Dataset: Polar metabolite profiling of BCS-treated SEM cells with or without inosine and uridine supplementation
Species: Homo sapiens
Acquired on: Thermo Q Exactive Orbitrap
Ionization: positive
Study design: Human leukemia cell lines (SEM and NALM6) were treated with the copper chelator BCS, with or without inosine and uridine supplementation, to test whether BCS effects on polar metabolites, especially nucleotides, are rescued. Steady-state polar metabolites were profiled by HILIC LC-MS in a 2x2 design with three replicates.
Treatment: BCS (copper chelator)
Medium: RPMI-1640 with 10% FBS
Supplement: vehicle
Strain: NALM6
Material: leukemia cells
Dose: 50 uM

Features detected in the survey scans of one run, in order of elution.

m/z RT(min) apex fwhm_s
458.122 7.63 4.9e5 21
218.066 7.63 4.2e5 14
457.203 7.63 3.7e5 39
124.997 7.63 3.5e5 22
87.063 7.63 3.4e5 22
390.182 7.63 3.2e5 9
155.045 7.63 2.7e5 9
287.043 7.65 9.8e5 17
132.026 7.65 9.7e5 13
132.108 7.65 9.7e5 9
159.076 7.65 9.5e5 17
185.092 7.65 9.4e5 7
261.117 7.65 8.2e5 26
389.055 7.65 8.1e5 15
231.097 7.65 7.4e5 7
130.069 7.65 5.9e5 14
257.112 7.65 5.2e5 22
70.065 7.65 4.8e5 18
452.044 7.65 4.8e5 13
304.113 7.65 4.3e5 15
576.410 7.65 4.2e5 23
173.201 7.65 3.5e5 37
79.450 7.65 3.2e5 13
79.006 7.65 2.8e5 11
72.055 7.67 1.0e6 9
335.081 7.67 9.9e5 18
132.096 7.67 6.6e5 9
495.062 7.67 6.2e5 16
444.134 7.67 6.1e5 13
166.071 7.67 5.6e5 15
208.081 7.67 5.2e5 10
203.055 7.67 5.2e5 14
758.566 7.67 3.9e5 24
505.048 7.67 3.6e5 15
178.071 7.67 3.6e5 17
257.106 7.67 3.5e5 13
214.071 7.67 3.3e5 60
289.041 7.67 3.0e5 10
450.047 7.69 9.9e5 15
503.050 7.69 9.9e5 19
395.047 7.69 8.8e5 10
215.066 7.69 8.4e5 14
236.076 7.69 7.7e5 9
293.097 7.69 7.4e5 23
147.029 7.69 7.4e5 10
344.040 7.69 5.9e5 15
243.049 7.69 5.9e5 15
409.077 7.69 5.7e5 21
415.084 7.69 4.7e5 15
603.065 7.69 4.2e5 7
113.023 7.69 3.6e5 10
194.085 7.69 3.6e5 14
428.139 7.69 3.6e5 13
285.057 7.69 3.1e5 10
191.055 7.69 3.0e5 9
279.071 7.69 3.0e5 11
296.097 7.71 1.1e6 13
707.074 7.71 9.5e5 17
323.094 7.71 7.6e5 15
97.028 7.71 7.2e5 10
164.092 7.71 6.6e5 17
268.102 7.71 6.4e5 17
297.057 7.71 6.3e5 10
552.059 7.71 6.0e5 11
181.037 7.71 6.0e5 18
302.063 7.71 5.9e5 5
662.059 7.71 5.5e5 17
293.085 7.71 5.5e5 22
312.092 7.71 4.7e5 14
371.041 7.71 4.2e5 15
79.229 7.71 3.9e5 14
336.325 7.71 3.6e5 25
260.076 7.71 3.6e5 16
115.039 7.71 3.4e5 18
192.055 7.71 2.7e5 10
363.086 7.71 2.6e5 7
118.050 7.71 2.0e5 8
208.045 7.73 1.1e6 15
146.045 7.73 1.0e6 13
283.049 7.73 8.6e5 17
342.102 7.73 7.5e5 14
386.128 7.73 7.5e5 13
193.054 7.73 7.4e5 11
167.045 7.73 7.2e5 11
184.081 7.73 6.7e5 5
721.054 7.73 6.7e5 8
660.062 7.73 6.7e5 17
225.048 7.73 6.6e5 10
199.060 7.73 6.6e5 9
375.091 7.73 5.8e5 18
204.044 7.73 5.8e5 18
605.062 7.73 5.7e5 14
111.008 7.73 5.4e5 10
141.018 7.73 5.4e5 15
173.044 7.73 5.3e5 16
180.087 7.73 5.2e5 7
658.065 7.73 5.0e5 18
301.053 7.73 4.7e5 7
607.059 7.73 4.4e5 10
197.044 7.73 3.9e5 16
233.065 7.73 3.7e5 9
556.053 7.73 3.7e5 9
377.166 7.73 3.2e5 10
183.086 7.73 3.0e5 5
79.450 7.73 2.8e5 7
227.183 7.73 2.6e5 24
79.672 7.73 1.9e5 8
78.067 7.75 9.5e5 14
309.129 7.75 9.0e5 16
347.058 7.75 8.4e5 16
554.055 7.75 7.5e5 6
128.034 7.75 6.2e5 19
196.064 7.75 6.1e5 13
414.123 7.75 5.4e5 11
198.097 7.75 5.2e5 8
239.139 7.75 4.9e5 54
416.139 7.75 4.4e5 8
299.107 7.75 3.6e5 9
275.075 7.75 3.6e5 20
125.023 7.75 3.3e5 11
426.047 7.75 3.0e5 15
288.055 7.75 3.0e5 7
284.098 7.75 3.0e5 9
181.049 7.75 2.6e5 14
415.028 7.75 2.4e5 5
128.071 7.75 2.3e5 15
327.129 7.75 2.3e5 14
214.032 7.77 8.2e5 15
278.086 7.77 8.0e5 28
276.071 7.77 6.9e5 16
132.118 7.77 4.4e5 15
178.123 7.77 3.7e5 23
431.146 7.77 3.7e5 11
262.092 7.77 3.5e5 11
297.092 7.77 3.4e5 11
663.452 7.77 3.2e5 15
142.050 7.77 3.1e5 11
194.102 7.77 3.0e5 15
356.071 7.77 3.0e5 7
227.055 7.77 2.6e5 13
238.092 7.77 2.3e5 9
405.100 7.77 2.2e5 10
442.036 7.77 2.2e5 21
119.085 7.77 1.9e5 18
280.102 7.79 8.8e5 14
191.066 7.79 8.3e5 16
257.995 7.79 7.1e5 9
102.128 7.79 6.1e5 14
276.195 7.79 4.6e5 22
285.094 7.79 3.2e5 24
265.111 7.79 2.9e5 15
582.989 7.79 2.7e5 17
309.227 7.79 2.7e5 45
234.076 7.79 2.6e5 8
722.507 7.79 2.3e5 11
454.119 7.79 2.2e5 21
812.612 7.79 1.9e5 14
132.037 7.81 7.3e5 14
258.003 7.81 6.0e5 7
146.165 7.81 4.5e5 28
158.154 7.81 4.4e5 32
231.047 7.81 4.1e5 14
459.074 7.81 3.4e5 11
150.128 7.81 3.3e5 36
370.051 7.81 2.8e5 16
784.581 7.81 2.7e5 13
782.566 7.81 2.6e5 15
155.045 7.81 2.3e5 21
395.167 7.81 2.1e5 8
808.584 7.81 1.8e5 13
188.092 7.81 1.6e5 8
72.081 7.83 4.9e5 13
559.157 7.83 3.7e5 8
703.573 7.83 3.3e5 20
321.079 7.83 2.9e5 13
307.133 7.83 2.5e5 10
395.995 7.83 1.6e5 18
744.589 7.83 1.6e5 7
248.035 7.84 3.2e5 14
198.185 7.84 1.8e5 15
123.988 7.86 4.4e5 22
345.056 7.86 3.3e5 15
228.111 7.86 2.4e5 10
733.554 7.86 1.9e5 7
128.143 7.86 1.4e5 6
304.161 7.86 1.1e5 5
154.100 7.88 5.0e5 18
721.505 7.88 4.3e5 33
188.176 7.88 3.9e5 21
73.789 7.88 3.2e5 12
164.143 7.88 2.2e5 15
167.081 7.88 2.0e5 10
245.194 7.88 1.9e5 15
686.096 7.90 5.0e5 15
457.303 7.90 4.2e5 16
132.102 7.90 3.9e5 36
366.139 7.90 1.9e5 7
412.389 7.90 1.5e5 13
163.075 7.90 1.4e5 12
229.118 7.92 3.3e5 25
234.060 7.92 2.6e5 13
190.050 7.92 1.5e5 10
300.201 7.92 1.4e5 8
384.295 7.92 1.2e5 11
461.358 7.94 9.0e5 13
150.027 7.94 1.6e5 14
358.367 7.94 1.4e5 7
225.039 7.94 1.2e5 9
130.010 7.96 7.6e5 11
542.069 7.96 5.9e5 10
73.790 7.96 5.9e5 10
419.081 7.96 5.8e5 25
463.088 7.96 5.2e5 11
444.379 7.96 4.9e5 22
106.086 7.96 3.9e5 38
428.036 7.96 2.5e5 14
482.405 7.96 2.2e5 31
524.058 7.96 1.9e5 7
422.337 7.96 1.7e5 9
81.045 7.96 1.6e5 14
763.597 7.96 1.4e5 10
174.087 7.98 4.7e5 22
403.304 7.98 3.1e5 28
427.100 7.98 2.0e5 15
200.164 7.98 1.4e5 6
152.033 7.98 1.4e5 7
205.086 8.00 3.8e5 16
298.039 8.00 2.9e5 9
251.185 8.00 2.7e5 32
349.143 8.00 2.6e5 22
263.002 8.00 1.4e5 6
147.028 8.02 5.8e5 11
293.145 8.02 3.3e5 7
151.048 8.02 2.9e5 7
229.199 8.02 2.5e5 24
444.331 8.02 2.0e5 14
83.060 8.04 8.7e5 118
169.986 8.04 2.7e5 8
620.435 8.04 2.7e5 31
153.033 8.04 1.9e5 8
283.175 8.04 1.6e5 14
130.041 8.06 6.0e5 18
147.089 8.06 5.4e5 5
361.182 8.06 5.0e5 26
130.036 8.06 3.9e5 18
235.041 8.06 2.5e5 11
178.159 8.06 2.1e5 31
158.097 8.06 2.0e5 9
75.031 8.07 2.9e5 34
485.073 8.07 2.6e5 23
290.269 8.07 1.7e5 16
295.211 8.07 1.5e5 17
92.016 8.09 9.5e5 21
125.984 8.09 7.5e5 9
525.043 8.09 3.3e5 11
378.046 8.09 2.9e5 13
132.068 8.09 1.9e5 10
143.049 8.11 1.1e6 15
365.071 8.11 5.7e5 8
628.075 8.11 5.3e5 9
518.093 8.11 3.5e5 10
627.080 8.11 3.5e5 8
789.128 8.11 2.8e5 13
125.090 8.11 2.6e5 15
449.050 8.11 2.2e5 22
576.410 8.11 2.2e5 40
273.018 8.13 6.3e5 18
85.052 8.13 5.5e5 11
149.064 8.13 5.1e5 7
876.106 8.13 5.0e5 11
130.032 8.13 4.6e5 11
753.089 8.13 2.8e5 10
523.048 8.15 9.2e5 23
130.058 8.15 7.9e5 19
130.040 8.15 7.7e5 13
473.119 8.15 7.2e5 11
127.019 8.15 6.9e5 14
147.086 8.15 5.9e5 14
146.980 8.15 5.8e5 23
552.083 8.15 4.8e5 10
130.063 8.15 4.0e5 11
470.076 8.15 3.6e5 7
349.073 8.15 3.3e5 7
176.103 8.15 2.6e5 14
190.119 8.15 2.4e5 21
80.964 8.15 2.0e5 16
751.093 8.17 8.3e5 15
775.071 8.17 4.5e5 17
360.149 8.17 3.8e5 22
126.032 8.17 3.3e5 15
507.126 8.17 2.8e5 14
169.044 8.17 2.0e5 13
411.076 8.17 2.0e5 10
171.061 8.17 1.5e5 9
758.080 8.17 1.4e5 10
398.032 8.19 9.3e5 19
774.076 8.19 3.0e5 18
377.052 8.19 2.1e5 11
824.092 8.19 1.9e5 14
427.068 8.19 1.6e5 7
126.028 8.21 7.3e5 8
268.102 8.21 5.8e5 21
253.091 8.21 3.7e5 19
611.084 8.21 2.4e5 22
119.086 8.21 2.3e5 28
518.061 8.21 1.9e5 8
811.602 8.21 1.8e5 14
126.055 8.21 1.6e5 14
266.086 8.23 8.6e5 21
126.027 8.23 7.7e5 11
234.080 8.23 5.9e5 15
393.081 8.23 3.2e5 11
217.082 8.23 2.8e5 13
97.028 8.23 2.8e5 22
388.033 8.23 2.5e5 11
500.055 8.23 2.3e5 22
164.143 8.23 1.3e5 11
394.078 8.25 1.1e6 15
165.087 8.25 7.1e5 7
301.113 8.25 7.0e5 10
324.092 8.25 6.3e5 13
113.023 8.25 5.9e5 21
373.037 8.25 5.6e5 13
351.055 8.25 3.9e5 15
206.066 8.25 3.9e5 13
179.044 8.25 3.6e5 16
277.102 8.25 3.5e5 14
472.129 8.25 3.1e5 10
259.092 8.25 2.7e5 14
72.044 8.25 2.7e5 18
427.099 8.25 2.6e5 8
275.087 8.25 2.3e5 19
185.056 8.25 2.3e5 18
274.091 8.25 2.1e5 11
363.062 8.25 2.0e5 15
415.008 8.25 2.0e5 17
208.045 8.25 1.9e5 14
279.071 8.25 1.9e5 14
244.081 8.25 1.8e5 15
386.092 8.25 1.7e5 10
163.978 8.25 1.4e5 6
203.066 8.27 7.9e5 17
86.060 8.27 7.5e5 22
215.066 8.27 5.2e5 14
379.086 8.27 5.1e5 23
667.134 8.27 4.5e5 15
74.060 8.27 4.4e5 21
450.104 8.27 4.0e5 16
333.569 8.27 2.7e5 10
323.144 8.27 2.0e5 14
419.111 8.27 1.8e5 10
389.011 8.27 1.6e5 7
198.053 8.27 1.2e5 7
377.086 8.28 7.9e5 21
399.012 8.28 5.1e5 15
293.084 8.28 4.5e5 9
387.035 8.28 4.3e5 19
142.022 8.28 4.2e5 21
280.102 8.28 4.0e5 22
379.136 8.28 3.2e5 13
190.034 8.28 2.7e5 15
540.044 8.28 2.4e5 17
362.020 8.28 2.0e5 9
134.045 8.28 1.9e5 9
188.055 8.28 1.7e5 9
159.113 8.28 1.7e5 10
232.042 8.30 1.0e6 14
190.071 8.30 5.8e5 10
329.061 8.30 5.7e5 9
218.066 8.30 3.1e5 19
289.054 8.30 2.5e5 10
507.065 8.30 2.5e5 11
231.097 8.30 2.2e5 16
200.025 8.30 2.1e5 10
861.112 8.30 1.6e5 8
327.008 8.30 1.6e5 8
335.081 8.32 8.5e5 19
486.072 8.32 5.9e5 18
87.044 8.32 4.4e5 19
337.093 8.32 2.9e5 9
430.064 8.32 2.3e5 14
345.042 8.32 2.0e5 6
321.079 8.32 1.9e5 7
524.050 8.32 1.7e5 7
144.065 8.32 1.4e5 6
382.042 8.34 1.0e6 11
347.071 8.34 9.5e5 11
237.006 8.34 8.5e5 13
293.097 8.34 7.0e5 18
255.016 8.34 6.9e5 16
159.029 8.34 5.8e5 19
166.071 8.34 5.5e5 16
245.076 8.34 5.4e5 10
91.058 8.34 4.3e5 23
173.056 8.34 4.1e5 10
296.097 8.34 3.5e5 13
319.063 8.34 3.3e5 16
365.105 8.34 3.3e5 15
158.154 8.34 3.1e5 18
248.076 8.34 3.0e5 17
